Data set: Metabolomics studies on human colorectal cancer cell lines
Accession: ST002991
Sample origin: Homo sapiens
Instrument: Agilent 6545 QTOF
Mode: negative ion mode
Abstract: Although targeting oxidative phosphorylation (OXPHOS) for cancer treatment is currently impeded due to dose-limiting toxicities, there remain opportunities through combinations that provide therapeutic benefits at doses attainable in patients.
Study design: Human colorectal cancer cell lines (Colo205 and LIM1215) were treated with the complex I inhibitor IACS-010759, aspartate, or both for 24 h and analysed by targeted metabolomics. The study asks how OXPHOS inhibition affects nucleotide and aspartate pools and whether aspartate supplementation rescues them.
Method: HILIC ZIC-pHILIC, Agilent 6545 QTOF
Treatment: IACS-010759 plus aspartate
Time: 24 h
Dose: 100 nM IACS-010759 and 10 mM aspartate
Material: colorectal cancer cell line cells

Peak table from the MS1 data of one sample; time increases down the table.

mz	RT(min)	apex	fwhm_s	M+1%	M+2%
353.102	10.72	2.0e3	4	-	-
331.001	10.73	2.9e3	39	-	-
112.029	10.73	2.3e3	6	-	-
435.106	10.74	8.2e3	11	29	-
138.942	10.76	2.2e3	122	-	-
74.025	10.77	4.5e3	26	-	-
74.035	10.77	2.3e3	26	-	-
98.037	10.78	2.1e3	27	-	-
326.051	10.80	2.3e3	9	-	-
98.025	10.81	3.5e3	26	-	-
161.065	10.83	4.4e3	22	-	-
116.049	10.86	3.0e3	26	-	-
116.035	10.87	6.7e3	23	-	-
269.998	10.88	2.5e3	30	-	-
92.026	10.88	2.3e3	16	-	-
258.079	10.89	3.5e3	15	-	-
136.937	10.89	2.7e3	53	-	-
199.037	10.90	4.7e3	26	-	-
199.055	10.90	3.0e3	22	-	-
247.457	10.90	2.9e3	7	-	-
310.028	10.90	2.6e3	19	-	-
544.992	10.91	2.5e3	7	-	-
293.196	10.91	2.2e3	48	-	-
258.940	10.92	3.0e3	43	-	-
135.031	10.92	2.8e3	21	-	-
133.031	10.94	2.9e3	28	-	-
338.037	10.95	1.0e4	31	-	-
270.995	10.95	8.9e3	29	19	-
204.064	10.95	5.3e3	30	-	-
287.989	10.95	3.6e3	26	-	-
192.001	10.95	2.9e3	23	-	-
258.098	10.95	2.2e3	8	-	-
193.015	10.96	6.0e3	26	-	-
211.009	10.96	3.5e3	20	-	-
270.036	10.96	2.3e3	21	-	-
203.104	10.96	2.1e3	32	-	-
192.998	10.97	1.0e4	26	-	-
418.099	10.97	3.2e3	9	-	-
221.030	10.98	5.8e3	18	21	-
166.070	10.98	4.3e3	302	-	-
114.037	10.98	3.7e3	20	-	-
87.009	10.98	2.4e3	47	-	-
269.979	10.99	5.1e3	26	-	-
594.990	10.99	2.1e3	7	-	-
1108.044	11.00	2.9e3	18	-	-
267.179	11.00	2.0e3	22	-	-
351.154	11.01	9.6e3	25	-	-
289.006	11.01	6.1e3	26	-	-
147.060	11.01	6.0e3	25	-	-
204.082	11.01	3.1e3	33	-	-
289.987	11.01	2.1e3	28	-	-
338.058	11.03	4.5e3	18	-	-
103.055	11.03	3.2e3	20	-	-
91.029	11.03	2.4e3	21	-	-
435.107	11.04	6.4e3	8	-	-
352.134	11.04	4.7e3	20	-	-
272.980	11.04	2.5e3	24	-	-
445.981	11.04	2.4e3	31	-	-
248.052	11.04	2.2e3	7	-	-
288.986	11.05	1.0e4	32	-	-
114.025	11.05	7.4e3	19	-	-
391.122	11.07	2.2e3	22	-	-
148.049	11.08	2.4e3	16	-	-
188.090	11.08	2.0e3	10	-	-
138.019	11.12	2.1e3	70	-	-
373.083	11.13	3.3e3	101	-	-
271.977	11.13	2.6e3	7	-	-
389.077	11.13	2.0e3	171	-	-
469.945	11.14	2.9e3	53	-	-
226.103	11.14	2.4e3	28	-	-
338.058	11.15	5.1e3	11	-	-
102.056	11.15	3.3e3	21	-	-
237.006	11.15	2.5e3	24	-	-
223.039	11.15	2.0e3	23	-	-
416.112	11.16	3.5e3	55	-	-
258.941	11.16	2.9e3	60	-	-
283.284	11.16	2.0e3	25	-	-
281.003	11.17	3.8e3	134	-	-
195.006	11.18	2.2e3	71	-	-
226.083	11.19	4.3e3	23	-	-
339.038	11.19	2.3e3	34	-	-
435.107	11.22	6.5e3	5	-	-
174.077	11.26	4.1e3	22	-	-
138.000	11.26	2.0e3	12	-	-
174.094	11.27	2.2e3	25	-	-
394.998	11.28	4.2e3	29	-	-
603.988	11.30	3.0e3	8	-	-
444.997	11.32	3.0e3	6	-	-
112.029	11.33	2.5e3	48	-	-
132.923	11.35	5.1e3	90	-	-
560.900	11.36	8.3e3	47	-	-
311.188	11.38	2.8e3	70	-	-
352.098	11.39	5.9e3	8	-	-
494.995	11.40	2.4e3	11	-	-
188.041	11.41	4.8e3	7	-	-
96.979	11.41	3.5e3	61	-	-
84.021	11.41	2.9e3	47	-	-
444.996	11.43	3.0e3	3	-	-
79.958	11.44	2.3e3	52	-	-
320.895	11.48	2.3e3	32	-	-
